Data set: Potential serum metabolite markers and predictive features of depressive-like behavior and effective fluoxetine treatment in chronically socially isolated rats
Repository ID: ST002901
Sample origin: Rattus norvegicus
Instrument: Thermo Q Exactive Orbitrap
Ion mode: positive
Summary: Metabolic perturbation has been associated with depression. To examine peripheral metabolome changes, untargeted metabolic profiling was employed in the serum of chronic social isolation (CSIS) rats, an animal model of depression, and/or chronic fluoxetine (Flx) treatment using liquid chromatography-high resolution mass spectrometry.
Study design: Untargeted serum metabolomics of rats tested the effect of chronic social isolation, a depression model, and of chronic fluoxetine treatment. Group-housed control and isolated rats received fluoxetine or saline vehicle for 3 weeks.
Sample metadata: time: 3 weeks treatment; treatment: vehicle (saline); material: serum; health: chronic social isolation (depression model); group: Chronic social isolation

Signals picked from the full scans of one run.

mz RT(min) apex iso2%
144.080 1.10 1.9e5 -
240.061 1.10 1.6e5 -
366.335 1.10 1.4e5 -
370.367 1.10 1.3e5 -
125.071 1.10 1.3e5 -
83.065 1.10 1.2e5 -
223.169 1.15 1.7e6 -
142.077 1.15 1.4e6 -
141.070 1.15 1.0e6 -
204.057 1.15 9.0e5 -
128.062 1.15 4.3e5 -
169.064 1.15 4.1e5 -
153.065 1.15 2.3e5 -
162.023 1.15 2.3e5 -
137.071 1.15 1.9e5 -
187.030 1.15 1.7e5 -
192.174 1.15 1.5e5 -
386.135 1.21 1.4e6 32
216.101 1.21 3.1e5 -
150.091 1.21 2.5e5 -
158.096 1.27 2.6e5 -
151.086 1.27 2.5e5 -
111.055 1.27 2.4e5 -
139.050 1.27 5.7e4 -
155.070 1.33 2.0e5 -
178.086 1.33 1.2e5 -
155.117 1.33 8.0e4 -
130.061 1.33 7.4e4 -
255.158 1.33 4.8e4 -
142.077 1.39 1.7e6 -
207.038 1.39 1.6e6 -
179.025 1.39 1.6e6 -
179.043 1.39 1.5e6 -
141.069 1.39 1.3e6 -
238.062 1.39 7.4e5 -
128.062 1.39 7.4e5 -
181.041 1.39 5.5e5 -
115.054 1.39 5.4e5 -
165.028 1.39 5.3e5 -
241.076 1.39 5.2e5 -
195.057 1.39 4.7e5 34
166.086 1.39 4.5e5 -
60.019 1.39 3.7e5 -
170.072 1.39 3.2e5 -
193.041 1.39 2.9e5 -
242.062 1.39 2.6e5 -
242.065 1.39 2.6e5 -
137.014 1.39 2.4e5 -
182.096 1.39 2.4e5 -
169.076 1.39 2.0e5 -
202.143 1.39 2.0e5 -
200.128 1.39 1.7e5 -
183.038 1.39 1.3e5 -
195.038 1.39 1.1e5 -
151.096 1.44 8.5e5 -
140.107 1.44 7.0e5 -
239.139 1.44 6.1e5 -
168.123 1.44 5.3e5 -
184.096 1.44 4.4e5 -
563.264 1.44 1.9e5 -
162.091 1.44 1.1e5 -
100.112 1.44 2.9e4 -
144.982 1.50 1.6e6 -
297.144 1.50 1.0e6 -
226.143 1.50 4.9e5 -
201.102 1.55 1.4e6 -
60.045 1.55 1.3e6 -
158.081 1.55 9.2e5 -
164.070 1.55 6.8e5 -
202.086 1.55 6.7e5 -
119.060 1.55 6.6e5 -
186.112 1.55 6.4e5 -
89.071 1.55 5.6e5 -
146.081 1.55 5.2e5 -
196.096 1.55 4.5e5 -
209.091 1.55 4.4e5 -
159.091 1.55 4.1e5 -
155.081 1.55 3.7e5 -
143.081 1.55 3.2e5 -
172.096 1.55 3.2e5 -
101.071 1.55 2.9e5 -
255.112 1.55 2.8e5 -
152.070 1.55 2.7e5 -
160.096 1.55 2.6e5 -
212.128 1.55 2.4e5 -
198.112 1.55 2.4e5 -
144.102 1.55 2.3e5 -
181.097 1.55 2.3e5 -
199.107 1.55 2.2e5 -
211.107 1.55 2.1e5 -
142.086 1.55 2.0e5 -
367.336 1.55 1.9e5 -
136.075 1.55 1.9e5 -
125.071 1.55 1.8e5 -
161.071 1.55 1.8e5 -
238.107 1.55 1.8e5 -
140.070 1.55 1.7e5 -
227.138 1.55 1.5e5 -
384.221 1.55 1.4e5 -
80.049 1.55 1.4e5 -
